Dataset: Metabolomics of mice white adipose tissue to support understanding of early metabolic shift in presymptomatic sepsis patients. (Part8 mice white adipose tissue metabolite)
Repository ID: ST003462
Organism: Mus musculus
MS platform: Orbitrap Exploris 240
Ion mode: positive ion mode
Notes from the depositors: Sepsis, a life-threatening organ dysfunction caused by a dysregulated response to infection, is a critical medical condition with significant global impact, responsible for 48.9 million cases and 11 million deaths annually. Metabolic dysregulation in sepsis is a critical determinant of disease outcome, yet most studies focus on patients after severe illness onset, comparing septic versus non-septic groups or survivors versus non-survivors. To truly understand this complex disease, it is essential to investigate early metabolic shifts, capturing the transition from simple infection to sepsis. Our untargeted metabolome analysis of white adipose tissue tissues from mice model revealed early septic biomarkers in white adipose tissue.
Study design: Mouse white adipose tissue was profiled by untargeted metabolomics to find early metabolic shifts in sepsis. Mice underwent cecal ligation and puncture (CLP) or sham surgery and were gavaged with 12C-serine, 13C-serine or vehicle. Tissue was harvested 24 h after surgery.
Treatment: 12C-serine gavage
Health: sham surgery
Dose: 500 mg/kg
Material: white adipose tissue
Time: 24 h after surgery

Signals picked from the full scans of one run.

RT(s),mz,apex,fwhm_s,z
647,73.065,6.6e6,18,-
647,101.096,5.2e6,14,-
647,87.080,2.7e7,11,-
649,639.398,7.0e5,5,2
650,496.421,8.8e5,5,1
651,617.385,7.7e5,6,2
653,595.371,8.1e5,6,2
655,573.358,9.7e5,6,2
657,551.345,9.0e5,6,2
659,87.080,2.6e7,7,-
659,529.332,8.3e5,6,2
661,73.065,6.4e6,4,-
661,507.319,6.8e5,6,2
663,87.080,2.7e7,6,-
663,698.264,8.7e5,112,-
664,73.065,6.6e6,7,-
664,682.290,2.1e6,120,-
665,677.335,1.4e6,116,1
665,600.468,7.1e5,5,1
666,101.096,5.3e6,63,-
666,413.266,9.6e5,12,1
667,556.442,8.0e5,5,1
668,391.284,2.9e6,12,1
669,87.080,2.7e7,6,-
669,512.416,9.8e5,5,1
670,468.389,1.1e6,5,1
671,87.080,2.7e7,10,-
671,275.258,2.1e6,5,1
672,424.363,1.3e6,5,1
672,87.080,2.6e7,2,-
672,654.332,1.8e6,5,1
673,380.337,9.4e5,5,1
673,363.310,6.5e5,5,1
674,319.284,9.8e5,5,1
674,336.311,7.2e5,4,1
676,73.065,6.4e6,6,-
677,660.308,9.0e5,116,-
678,132.958,2.1e6,136,-
687,73.065,5.8e6,3,-
691,614.484,7.1e5,9,1
693,570.458,8.1e5,9,1
695,526.431,8.1e5,9,1
697,87.080,2.7e7,25,-
697,73.065,6.7e6,5,-
697,482.405,7.4e5,9,1
703,73.065,6.2e6,6,-
705,72.081,4.9e6,112,-
705,371.316,1.2e6,12,-
707,87.080,2.6e7,4,-
710,430.389,7.3e5,6,1
712,570.458,7.8e5,8,1
714,526.431,7.4e5,7,1
722,73.065,6.2e6,4,-
727,73.065,6.4e6,4,-
727,101.096,5.3e6,14,-
731,73.065,6.1e6,5,-
731,278.245,8.0e5,6,1
732,256.263,4.2e6,6,1
735,101.096,5.1e6,3,-
739,87.080,2.7e7,22,-
739,73.065,6.5e6,4,-
741,101.096,5.4e6,32,-
742,87.080,2.6e7,5,-
743,73.065,6.3e6,7,-
745,353.266,8.0e5,7,1
749,73.065,6.5e6,12,-
753,87.080,2.6e7,6,-
756,87.080,2.7e7,6,-
756,73.065,5.9e6,5,-
763,87.080,2.6e7,12,-
763,73.065,6.3e6,7,-
770,132.958,2.0e6,16,1
774,73.065,6.4e6,5,-
776,282.279,1.2e6,7,1
781,353.266,1.1e7,6,1
781,331.284,7.2e6,6,1
781,72.081,4.5e6,21,-
781,313.274,3.5e6,6,1
781,348.311,1.3e6,7,1
781,369.240,1.0e6,6,1
782,73.065,6.4e6,14,-
783,101.096,5.4e6,41,-
783,132.958,2.0e6,17,-
784,87.080,2.6e7,9,-
784,73.065,5.9e6,4,-
790,87.080,2.7e7,8,-
794,73.065,6.1e6,8,-
797,72.081,4.4e6,16,-
797,132.958,2.0e6,44,-
799,87.080,2.5e7,5,-
801,73.065,5.9e6,3,-
803,87.080,2.6e7,5,-
806,72.081,3.9e6,3,-
808,87.080,2.7e7,4,-
808,73.065,6.3e6,9,-
810,101.096,5.1e6,3,-
814,72.081,4.4e6,24,-
820,101.096,5.3e6,16,-
822,87.080,2.7e7,11,-
829,87.080,2.6e7,10,1
